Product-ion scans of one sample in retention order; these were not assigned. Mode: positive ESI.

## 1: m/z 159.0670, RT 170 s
113.0235	100
114.0262	8
124.9879	6
127.0380	7
141.0569	9
142.9992	5

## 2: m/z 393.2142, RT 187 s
114.0145	3
149.0232	20
149.1278	2
166.0571	3
201.1435	3
212.1799	2
290.1039	3
341.2426	2
391.1786	2
393.2090	100

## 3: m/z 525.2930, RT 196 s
143.9834	90
215.0646	87
278.0340	91
348.1270	100
479.5264	100
523.2772	58

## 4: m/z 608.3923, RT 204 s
133.0866	35
175.0964	8
177.1162	19
205.0687	7
221.1396	5
265.1659	6
404.9833	7
411.1057	7
441.2638	5
486.2994	5
548.3195	5
579.0224	8
591.3613	89
591.4470	6
592.3604	27
593.3641	15
608.3864	100

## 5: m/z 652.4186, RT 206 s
133.0846	20
175.0952	7
177.1112	10
195.0358	7
201.1151	6
221.1404	5
265.1624	7
307.1737	5
413.2647	4
465.0991	7
538.0989	6
635.3858	39
636.3796	8
637.3846	8
638.3854	7
649.3105	5
652.4113	100

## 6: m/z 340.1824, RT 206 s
121.0708	4
133.0903	6
134.0887	4
146.0982	4
155.0968	4
163.0719	4
188.0968	3
210.1113	4
221.1417	3
222.1420	4
244.1022	4
257.0478	3
297.1149	4
322.2436	5
329.1901	4
329.6920	3
337.1641	6
337.6745	8
338.1872	6
338.6790	3
340.1795	100

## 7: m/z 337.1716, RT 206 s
103.0550	10
105.0661	10
133.0871	29
134.0690	10
144.0755	11
150.0930	12
155.1039	24
166.0898	18
167.1170	13
174.0690	14
177.1126	22
188.1019	20
210.0628	14
217.1051	13
218.0996	12
219.1218	10
221.1414	14
232.1274	32
251.0810	11
254.0103	13
259.0892	12
271.1301	10
293.1467	12
307.1691	13
315.1587	20
318.1965	21
329.1872	49
335.1846	12
337.1706	100

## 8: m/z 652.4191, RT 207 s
133.0851	25
263.1179	20
305.1511	15
413.2677	12
591.3649	13
635.3858	100
636.3904	14
637.3876	25

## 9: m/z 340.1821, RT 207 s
70.9242	8
120.0446	9
124.0786	8
131.0697	6
133.0861	25
155.0948	8
177.1113	19
188.0996	16
199.1273	17
205.1329	5
209.0915	7
233.1225	9
253.1478	6
280.1662	6
329.1905	9
329.6950	9
337.1742	9
337.6659	15
338.1779	11
338.2196	8
340.1781	100

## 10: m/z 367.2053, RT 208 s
105.0690	9
121.0652	35
144.0741	10
145.0138	7
172.0772	5
181.0834	9
185.1069	6
196.0910	6
199.1348	7
203.9909	7
205.1307	11
227.0869	13
230.1378	6
235.0793	6
247.1426	35
265.1047	10
337.1660	13
339.1062	8
356.1996	7
365.1940	6
365.2426	8
367.2004	100

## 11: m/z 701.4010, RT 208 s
137.0924	2
309.1478	1
309.1769	2
311.1367	1
482.1212	2
680.4195	1
681.4268	2
697.4378	2
698.3350	2
698.4079	2
698.4492	1
699.4605	1
701.3928	100

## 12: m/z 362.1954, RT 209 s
120.0491	3
122.0682	3
133.0884	2
134.0959	5
144.0741	3
157.1262	3
162.0898	2
174.0445	3
177.1099	6
185.0762	3
188.1027	8
199.1266	3
205.1285	2
221.1373	3
226.1078	2
233.1257	3
289.1463	2
302.1365	3
318.2070	2
322.1323	3
342.1923	3
351.1969	4
359.1805	5
359.6836	4
360.1887	8
360.2243	4
360.2554	4
360.6865	3
362.1922	100

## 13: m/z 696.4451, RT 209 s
113.0631	9
133.0876	8
177.1037	8
309.1234	7
353.2192	9
355.1499	9
623.3188	8
679.4124	26
681.4309	8
696.4415	100

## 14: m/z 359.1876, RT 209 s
91.0129	26
102.0686	27
113.0610	25
124.0787	26
133.0863	58
134.0965	28
144.0722	22
146.1002	23
149.0071	27
155.0994	47
166.0921	37
173.0740	25
177.1122	56
183.0783	25
188.1020	22
199.1208	40
205.0989	22
207.1191	26
210.1138	27
211.1427	32
221.1371	31
232.1217	20
240.1078	25
245.1697	45
263.0845	20
263.1300	24
276.1970	27
298.1852	26
329.1869	23
337.6653	41
338.6673	31
340.1806	24
342.2268	26
351.2039	100
351.6977	39
357.2779	49

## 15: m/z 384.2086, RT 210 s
140.8200	3
144.0842	5
170.0921	3
177.1104	4
178.1213	4
183.1449	2
188.1021	10
190.1125	3
199.1290	6
200.1813	3
205.1311	9
211.1136	3
214.1263	2
223.1034	3
227.1769	5
243.1451	5
245.1352	3
254.1471	3
313.2010	4
360.1820	3
364.2396	3
366.1559	2
373.2146	11
373.7190	5
381.1962	3
381.7007	7
382.1992	9
382.2296	4
384.2049	100

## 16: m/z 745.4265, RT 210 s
184.1438	3
262.1189	3
478.7953	3
681.6671	3
741.4687	3
742.3987	4
742.4718	3
743.3764	2
745.4191	100

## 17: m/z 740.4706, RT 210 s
228.1642	17
349.1552	14
723.4301	20
724.4411	16
740.4634	100

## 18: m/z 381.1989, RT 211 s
102.0654	14
114.1080	16
121.0731	17
133.0850	33
155.0980	17
164.1014	14
177.1103	73
183.1500	36
185.1154	17
188.1038	15
191.0735	19
199.1254	26
201.1378	15
210.1169	13
218.0940	17
221.1396	22
232.1245	31
234.1145	16
243.1561	29
254.1453	14
277.0970	14
288.1732	14
294.1386	17
298.1807	17
299.1912	15
373.2122	59
373.7199	41
374.2003	17
374.7446	15
379.1695	18
379.2555	26
381.1945	100

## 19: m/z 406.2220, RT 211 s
102.0624	9
133.0858	14
144.0799	8
166.0865	8
194.1191	9
197.1133	11
199.1457	10
205.0441	7
205.1293	19
216.1410	8
222.1094	11
226.2006	9
228.0949	9
228.1633	8
234.1186	9
240.1109	9
245.1257	8
249.1651	9
257.0528	11
262.1243	8
263.1357	8
285.1590	8
310.1882	10
337.1738	8
341.2335	11
361.2523	8
381.6925	8
384.7078	12
395.2295	8
396.2275	13
403.2049	11
403.2460	11
403.7163	21
406.2174	100

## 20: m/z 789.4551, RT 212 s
338.9340	97
785.4363	97
786.4487	100

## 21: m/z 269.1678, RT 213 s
93.0657	7
100.0770	6
103.0539	9
105.0709	9
121.0637	31
135.0901	9
141.0561	4
146.0694	6
149.1075	14
162.1129	6
245.0665	6
250.1360	6
252.0982	5
267.1231	4
267.1566	6
269.1645	100

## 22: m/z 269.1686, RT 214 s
103.0544	8
105.0704	14
106.0724	5
121.0632	13
122.0657	8
125.0608	4
149.0264	3
149.1079	10
150.1111	7
169.0961	4
211.1444	3
227.0869	5
237.1073	3
240.1042	3
253.1030	6
267.1404	4
267.2037	3
269.1646	100

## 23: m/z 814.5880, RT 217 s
814.5773	100

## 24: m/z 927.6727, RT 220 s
160.0713	2
420.0573	2
666.1063	2
751.1995	2
764.7520	2
785.5422	2
927.6603	100

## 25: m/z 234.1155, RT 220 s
103.0536	14
104.0612	9
105.0689	82
106.0734	16
113.0225	19
122.0918	8
134.0959	6
136.1221	7
145.0138	7
177.0719	7
188.1048	4
214.1774	5
216.1017	100
217.1028	18
218.0778	5
218.1159	17
232.1982	7
234.1133	77

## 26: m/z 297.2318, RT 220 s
105.0680	4
134.0956	3
148.1148	5
176.1416	4
178.1575	18
179.1521	3
181.1291	4
196.1720	5
203.1573	4
210.0658	5
220.1681	6
221.1684	3
223.1795	3
227.1318	6
227.1831	4
237.2057	3
238.1853	16
239.1301	3
239.1890	5
246.0825	4
263.1754	3
271.1038	4
273.1171	4
281.1666	4
282.2432	4
295.1155	5
295.1507	10
295.1758	6
295.2047	4
297.2299	100

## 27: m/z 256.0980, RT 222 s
97.0401	7
105.0718	19
113.0181	7
135.0056	9
144.0776	32
168.0775	9
201.0796	10
213.1026	7
213.1430	10
231.1147	5
242.1099	6
254.0963	6
254.1654	20
254.1985	22
256.0949	100

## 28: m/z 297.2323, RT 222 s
94.0410	27
110.1001	23
123.0771	25
128.0735	25
128.1072	27
133.1028	21
152.0992	23
153.0511	19
154.1223	17
162.0578	26
164.1107	26
178.1611	31
179.0925	24
179.1540	19
193.1687	20
195.1530	18
196.1671	100
219.1012	22
220.1716	18
221.1644	26
225.1030	23
227.1725	21
237.1977	67
238.1801	35
239.1770	33
239.2376	23
241.1049	19
254.1000	20
267.1359	17
280.2048	38
282.1145	26
295.1522	45
295.1987	77
295.2649	20
295.6754	28

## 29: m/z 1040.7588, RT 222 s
211.0759	5
532.8713	6
1040.7440	100

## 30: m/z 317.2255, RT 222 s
95.0466	5
103.0565	4
105.0704	16
106.0723	8
121.0633	4
125.0763	3
132.1065	5
133.1025	4
142.0498	5
143.0804	6
144.0825	4
156.1080	5
160.0744	4
161.0632	4
166.0596	5
185.1112	5
199.1235	11
229.1404	4
246.1013	4
247.1406	5
248.1778	3
256.0837	4
262.1690	4
298.2384	6
301.2517	5
315.1721	8
315.2033	4
315.2649	8
317.2226	100

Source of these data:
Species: Cyanobacteria
Acquired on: maXis
Preparation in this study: Crude extracts of field-collected cyanobacteria analysed by LC-MS/MS on a Bruker maXis instrument.
Sample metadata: material: field-collected marine cyanobacteria crude extract; method: maXis LC-MS/MS
Project: Marine Cyanobacteria of Panamanian and Red Sea Origin
